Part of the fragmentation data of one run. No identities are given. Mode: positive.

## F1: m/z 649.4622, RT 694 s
peakList = [(90.9550, 0.13), (134.9874, 0.14), (151.0978, 0.12), (169.0375, 0.12), (183.1650, 0.10), (216.9092, 0.11), (227.1140, 0.15), (241.2029, 0.20), (241.2379, 0.13), (247.0398, 0.11), (275.0049, 0.10), (282.3021, 0.10), (285.0175, 0.12), (409.2522, 1.00), (410.2584, 0.26), (449.2799, 0.22), (463.3093, 0.13), (649.4634, 0.72)]

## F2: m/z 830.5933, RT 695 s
peakList = [(96.0708, 0.15), (117.0799, 0.13), (141.9514, 0.15), (185.1423, 0.23), (213.1638, 0.15), (214.1779, 0.15), (216.7810, 0.15), (241.2076, 1.00), (243.1430, 0.13), (243.2174, 0.17), (287.3108, 0.13), (399.2714, 0.18), (427.3003, 0.34), (428.3030, 0.16), (455.3358, 0.15), (613.3911, 0.30), (613.4257, 0.20), (616.3964, 0.18)]

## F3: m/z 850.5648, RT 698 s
peakList = [(87.0239, 0.17), (157.0923, 0.14), (169.1720, 0.14), (184.0617, 0.15), (241.2062, 1.00), (338.1206, 0.14), (427.3003, 0.31), (428.3121, 0.16), (429.2242, 0.19), (442.0574, 0.14), (447.1124, 0.14), (508.2200, 0.14), (520.8275, 0.15), (723.4836, 0.21), (734.5267, 0.14), (782.5583, 0.16), (794.4937, 0.14), (846.6100, 0.16)]

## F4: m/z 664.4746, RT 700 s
peakList = [(68.0042, 0.17), (134.9874, 0.14), (165.1570, 0.13), (171.0076, 0.14), (184.1646, 0.13), (204.1258, 0.16), (206.8849, 0.14), (213.1698, 0.14), (241.2061, 1.00), (242.2072, 0.17), (262.2304, 0.15), (269.2398, 0.33), (286.9884, 0.15), (311.2847, 0.17), (492.5276, 0.16), (495.2579, 0.28), (662.7642, 0.32), (664.4685, 0.13)]

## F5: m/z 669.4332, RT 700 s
peakList = [(90.9607, 0.16), (109.0848, 0.15), (186.9186, 0.15), (189.0042, 0.27), (199.1898, 0.15), (224.2321, 0.15), (226.9386, 0.19), (228.1729, 0.15), (241.2092, 0.65), (242.2117, 0.23), (270.9659, 0.16), (283.2482, 0.19), (307.3338, 0.15), (429.2209, 1.00), (430.2315, 0.34), (431.2317, 0.21), (555.2540, 0.15), (669.4347, 0.96)]

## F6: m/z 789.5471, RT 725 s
peakList = [(111.1001, 0.18), (117.0734, 0.20), (124.0741, 0.18), (134.9918, 0.22), (184.0636, 0.40), (226.9409, 0.23), (243.0468, 0.19), (272.2357, 0.20), (279.0756, 0.27), (299.0936, 0.18), (510.8397, 0.23), (526.7958, 0.20), (675.5706, 0.22), (729.5262, 0.21), (731.4766, 0.19), (733.5150, 0.24), (786.5653, 0.22), (789.5422, 1.00)]

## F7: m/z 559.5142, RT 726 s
peakList = [(90.9570, 0.16), (104.8595, 0.17), (134.9898, 0.15), (155.9531, 0.14), (158.0082, 0.14), (158.9507, 0.12), (162.0379, 0.25), (162.9849, 0.13), (176.0550, 0.23), (216.9136, 0.20), (227.9431, 0.12), (259.9499, 0.16), (304.9550, 0.14), (307.2993, 0.13), (308.2855, 0.13), (320.2931, 0.13), (325.3042, 0.14), (559.5112, 1.00)]

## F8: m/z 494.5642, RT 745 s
peakList = [(67.9502, 0.02), (113.1130, 0.02), (170.0940, 0.02), (173.0078, 0.02), (176.0556, 0.02), (184.8779, 0.02), (187.0332, 0.02), (206.8809, 0.03), (240.2649, 0.04), (242.2749, 0.05), (254.2776, 0.04), (270.3030, 0.05), (271.3112, 0.02), (282.3080, 0.02), (299.1509, 0.02), (300.1385, 0.02), (380.1581, 0.02), (494.5643, 1.00)]

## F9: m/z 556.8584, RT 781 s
peakList = [(124.0744, 0.51), (202.0342, 0.54), (208.8844, 0.50), (216.9145, 0.47), (218.9099, 0.54), (226.9446, 1.00), (226.9846, 0.46), (228.9445, 0.58), (264.8448, 0.51), (272.2857, 0.61), (284.8100, 0.58), (287.9960, 0.48), (297.1393, 0.48), (342.3305, 0.46), (352.8893, 0.61), (356.0711, 0.46), (539.3779, 0.48), (554.4277, 0.78)]

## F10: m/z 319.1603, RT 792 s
peakList = [(90.8981, 0.10), (107.0425, 0.11), (194.1602, 0.12), (198.0774, 0.09), (213.1048, 0.54), (214.1031, 0.19), (221.9634, 0.11), (236.0912, 0.14), (237.1052, 0.44), (238.1034, 0.27), (244.1579, 0.10), (259.1296, 0.10), (262.1069, 0.17), (278.1286, 0.40), (279.1370, 0.10), (296.7926, 0.10), (302.1331, 0.10), (319.1582, 1.00)]

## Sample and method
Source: Homo sapiens
Acquired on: maXis
Material: sputum
Method: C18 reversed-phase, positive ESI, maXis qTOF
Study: Cross Sectional CF Sputum Samples
